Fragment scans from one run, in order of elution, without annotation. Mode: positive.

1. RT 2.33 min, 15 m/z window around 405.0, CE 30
mz = [51.9407, 62.0244, 84.0815, 91.0550, 144.0894, 191.1172, 226.8937, 261.3709, 272.2665, 308.8069, 322.8222, 336.8015, 351.1188, 356.8244]
intensity = [75, 42, 37, 82, 36, 34, 100, 35, 38, 58, 40, 59, 34, 40]

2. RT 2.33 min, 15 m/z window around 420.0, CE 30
mz = [57.0707, 71.0862, 85.1017, 91.0547, 91.7616, 127.1479, 149.0233, 150.0266, 208.8836, 273.0376, 303.0506, 325.2477, 327.0516, 413.2671]
intensity = [40, 89, 51, 13, 12, 13, 100, 14, 9, 12, 11, 9, 9, 9]

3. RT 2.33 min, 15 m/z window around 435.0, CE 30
mz = [51.9409, 70.0655, 79.9470, 91.0548, 111.9619, 117.5963, 120.0447, 136.9742, 176.0567, 261.6763, 295.0935, 313.1038, 376.3602, 433.3726]
intensity = [12, 10, 8, 12, 10, 9, 21, 8, 32, 11, 100, 9, 9, 9]

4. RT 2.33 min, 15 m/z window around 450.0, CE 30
mz = [51.9407, 57.0707, 70.0657, 71.0863, 91.0543, 149.0234, 153.0179, 167.0344, 328.8163, 354.8107, 377.3165, 428.1347, 445.1613, 446.1631]
intensity = [27, 27, 36, 25, 33, 90, 22, 26, 22, 26, 22, 100, 48, 31]

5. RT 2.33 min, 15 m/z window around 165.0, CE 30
mz = [55.9352, 72.9377, 84.9602, 90.9481, 104.9636, 109.0650, 122.9740, 123.9453, 130.9816, 132.9585, 137.0596, 157.0101, 158.9902, 159.0133]
intensity = [33, 46, 100, 68, 29, 35, 31, 39, 32, 49, 38, 67, 31, 41]

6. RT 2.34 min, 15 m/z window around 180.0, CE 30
mz = [51.9407, 61.0114, 72.9377, 79.0218, 90.9481, 119.9510, 132.9587, 134.9560, 150.9509, 152.9665, 159.0132, 163.9770, 168.9614, 173.0056]
intensity = [20, 34, 26, 48, 29, 19, 29, 61, 100, 63, 22, 21, 55, 47]

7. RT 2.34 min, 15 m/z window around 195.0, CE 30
mz = [55.9351, 58.0659, 74.0970, 76.0399, 89.0602, 91.0547, 135.0440, 173.0058, 174.9848, 177.9562, 184.9696, 186.9363, 187.0216, 194.1174]
intensity = [10, 23, 12, 59, 15, 100, 13, 13, 12, 11, 11, 10, 10, 20]

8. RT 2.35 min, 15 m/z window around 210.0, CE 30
mz = [51.9408, 55.9352, 61.0114, 72.9378, 81.0705, 90.9482, 141.0003, 150.9510, 157.0105, 189.0033, 189.0184, 196.9342, 202.9638, 203.0169]
intensity = [52, 60, 66, 79, 59, 87, 76, 65, 67, 50, 53, 55, 86, 100]

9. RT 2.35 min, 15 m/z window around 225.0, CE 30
mz = [58.0659, 84.9602, 91.0545, 93.0702, 95.0495, 121.0650, 141.0003, 165.0545, 189.1023, 192.9622, 196.9334, 222.1124, 224.1280, 224.9272]
intensity = [27, 31, 17, 45, 24, 24, 23, 31, 22, 22, 20, 24, 100, 73]

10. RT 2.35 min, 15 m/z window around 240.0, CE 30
mz = [51.9407, 55.9351, 72.9377, 84.9601, 89.0601, 90.9481, 180.8877, 189.0206, 208.8830, 218.8678, 224.9274, 226.8934, 233.0104, 236.8783]
intensity = [12, 15, 22, 12, 17, 16, 12, 22, 34, 15, 36, 100, 12, 16]

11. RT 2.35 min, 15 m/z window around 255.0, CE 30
mz = [51.9408, 55.9352, 72.9378, 90.9482, 178.9463, 189.1021, 190.0863, 196.9566, 208.8830, 218.8685, 224.9269, 231.1128, 248.1152, 249.1231]
intensity = [65, 41, 42, 37, 39, 80, 100, 64, 42, 60, 38, 45, 41, 40]

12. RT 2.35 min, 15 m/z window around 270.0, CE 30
mz = [51.9408, 55.9352, 57.0706, 71.0864, 121.0649, 122.0714, 208.8831, 210.0702, 215.9018, 218.8685, 219.8743, 226.8936, 236.8781, 264.9131]
intensity = [57, 42, 23, 25, 55, 56, 34, 53, 29, 100, 44, 53, 50, 38]

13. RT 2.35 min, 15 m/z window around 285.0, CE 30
mz = [51.9408, 55.9351, 81.0704, 89.0603, 91.0547, 95.0859, 139.0388, 149.0229, 208.8833, 218.8682, 226.8939, 236.8784, 274.9092, 283.2626]
intensity = [43, 19, 19, 40, 57, 23, 100, 23, 38, 74, 36, 34, 31, 50]

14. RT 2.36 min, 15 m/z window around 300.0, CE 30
mz = [51.9407, 91.0546, 108.0560, 120.0445, 176.0566, 218.8684, 220.0054, 226.8937, 236.8777, 247.9999, 254.8881, 266.0103, 268.9043, 295.0931]
intensity = [22, 91, 26, 63, 73, 46, 80, 51, 32, 29, 37, 25, 31, 100]

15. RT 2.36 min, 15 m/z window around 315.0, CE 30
mz = [51.9408, 55.9351, 77.0423, 79.0216, 84.0813, 91.0579, 93.0371, 176.0570, 218.8687, 226.8940, 256.0904, 308.8999, 313.1042, 313.1481]
intensity = [39, 34, 53, 41, 47, 49, 62, 45, 55, 52, 60, 32, 43, 100]

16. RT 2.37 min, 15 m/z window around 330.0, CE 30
mz = [51.9407, 72.0815, 89.0603, 93.0370, 98.9846, 133.0857, 136.0619, 147.1491, 167.0729, 182.0961, 314.8640, 325.2923, 328.2380, 329.3235]
intensity = [16, 22, 29, 54, 27, 20, 21, 24, 34, 100, 17, 18, 36, 16]

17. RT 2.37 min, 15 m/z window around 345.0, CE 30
mz = [51.9408, 59.0320, 61.0111, 75.0267, 77.0423, 79.0216, 91.0580, 93.0370, 97.1016, 105.0733, 136.0615, 329.3228, 330.3250, 343.3391]
intensity = [11, 16, 19, 26, 82, 26, 76, 98, 12, 23, 15, 100, 27, 12]

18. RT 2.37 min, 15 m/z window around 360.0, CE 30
mz = [51.9407, 72.0814, 81.0702, 84.0814, 112.1127, 145.0759, 227.0237, 228.0267, 229.0220, 230.0246, 355.0974, 356.1000, 357.0961, 358.1003]
intensity = [8, 12, 7, 10, 8, 14, 100, 9, 56, 7, 96, 17, 61, 10]

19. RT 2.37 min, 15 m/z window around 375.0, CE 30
mz = [55.9350, 60.8196, 70.0657, 84.9604, 91.7552, 100.9239, 106.2632, 149.8785, 163.5554, 184.6477, 208.8827, 226.8936, 343.7853, 365.6715]
intensity = [63, 41, 48, 50, 100, 44, 49, 42, 45, 43, 48, 93, 60, 46]

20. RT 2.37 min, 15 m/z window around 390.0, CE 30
mz = [51.9408, 57.0706, 70.0660, 71.0863, 86.0971, 89.0606, 91.0544, 93.3719, 149.0232, 150.0267, 167.0339, 226.8943, 321.3945, 363.3365]
intensity = [18, 21, 10, 21, 9, 14, 15, 10, 100, 10, 22, 19, 9, 9]

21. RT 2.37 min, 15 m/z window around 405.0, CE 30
mz = [51.9407, 55.9351, 62.0245, 68.3942, 72.9377, 83.6231, 84.0814, 91.0547, 191.1180, 226.8934, 281.5220, 297.8181, 354.8107, 405.2960]
intensity = [62, 70, 66, 48, 66, 55, 53, 68, 77, 100, 48, 55, 59, 57]

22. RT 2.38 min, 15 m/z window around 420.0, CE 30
mz = [51.9408, 57.0706, 71.0862, 72.0895, 85.1016, 149.0232, 273.0391, 299.0548, 303.0503, 327.0508, 334.3090, 351.0519, 357.0609, 405.0789]
intensity = [10, 44, 100, 9, 57, 92, 49, 14, 34, 16, 9, 10, 14, 13]

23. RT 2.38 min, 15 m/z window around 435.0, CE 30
mz = [51.9407, 53.1832, 53.8052, 84.0811, 86.0968, 98.9846, 120.0442, 123.9108, 152.9706, 171.8616, 176.0555, 247.4960, 295.0941]
intensity = [16, 8, 9, 11, 15, 16, 25, 12, 9, 9, 16, 11, 100]

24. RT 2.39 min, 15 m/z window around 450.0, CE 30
mz = [51.9406, 56.3746, 72.4597, 84.0815, 85.1012, 93.1431, 138.5964, 139.3801, 147.0914, 149.0232, 190.1602, 271.0584, 428.1346, 445.1622]
intensity = [24, 18, 23, 25, 25, 20, 24, 24, 34, 62, 22, 36, 100, 61]

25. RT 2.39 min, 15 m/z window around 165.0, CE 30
mz = [55.9352, 72.9377, 84.9602, 90.9481, 104.9636, 109.0650, 122.9740, 123.9453, 130.9816, 132.9585, 155.0302, 157.0101, 158.9903, 159.0135]
intensity = [37, 54, 100, 73, 36, 34, 32, 46, 35, 63, 31, 59, 36, 46]

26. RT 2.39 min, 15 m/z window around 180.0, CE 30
mz = [61.0114, 72.9378, 79.0218, 90.9481, 119.9509, 132.9587, 134.9561, 150.9510, 152.9665, 159.0134, 163.9770, 168.9615, 173.0056, 177.9564]
intensity = [35, 27, 44, 28, 20, 32, 58, 100, 59, 21, 21, 52, 56, 20]

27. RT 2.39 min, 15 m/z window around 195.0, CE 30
mz = [58.0659, 72.9377, 76.0399, 89.0602, 91.0547, 135.0440, 163.9771, 173.0056, 177.9563, 184.9697, 186.9360, 187.0216, 192.1743, 194.1176]
intensity = [46, 25, 39, 36, 100, 31, 24, 34, 34, 29, 27, 33, 25, 39]

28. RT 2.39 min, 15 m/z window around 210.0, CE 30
mz = [51.9408, 55.9352, 61.0114, 72.9378, 90.9482, 141.0003, 150.9512, 157.0100, 158.0264, 189.0007, 196.9344, 198.9868, 202.9638, 203.0166]
intensity = [37, 49, 54, 69, 85, 60, 64, 40, 35, 46, 56, 43, 89, 100]

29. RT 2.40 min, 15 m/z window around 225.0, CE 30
mz = [58.0659, 84.9603, 93.0703, 95.0496, 121.0650, 141.0005, 165.0545, 192.9620, 196.9326, 219.0472, 220.1689, 222.1124, 224.1279, 224.9271]
intensity = [23, 41, 56, 34, 75, 29, 36, 27, 30, 24, 22, 27, 100, 99]

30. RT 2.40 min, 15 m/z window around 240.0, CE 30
mz = [51.9408, 55.9352, 72.9378, 89.0602, 90.9483, 180.8877, 196.9326, 208.8831, 218.8686, 224.8988, 224.9276, 225.8988, 226.8934, 236.8777]
intensity = [10, 10, 14, 15, 9, 11, 9, 38, 15, 14, 33, 10, 100, 13]

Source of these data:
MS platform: Thermo Q Exactive Orbitrap
This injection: method: positive ion mode, C18 reversed phase; material: small molecule standard mixes; run type: standard; chromatography: Reversed phase; Thermo Hypersil GOLD aQ C18 (100 x 2.1mm,1.9um); sample source: standards (STD); pulldowngroup: standards
Title: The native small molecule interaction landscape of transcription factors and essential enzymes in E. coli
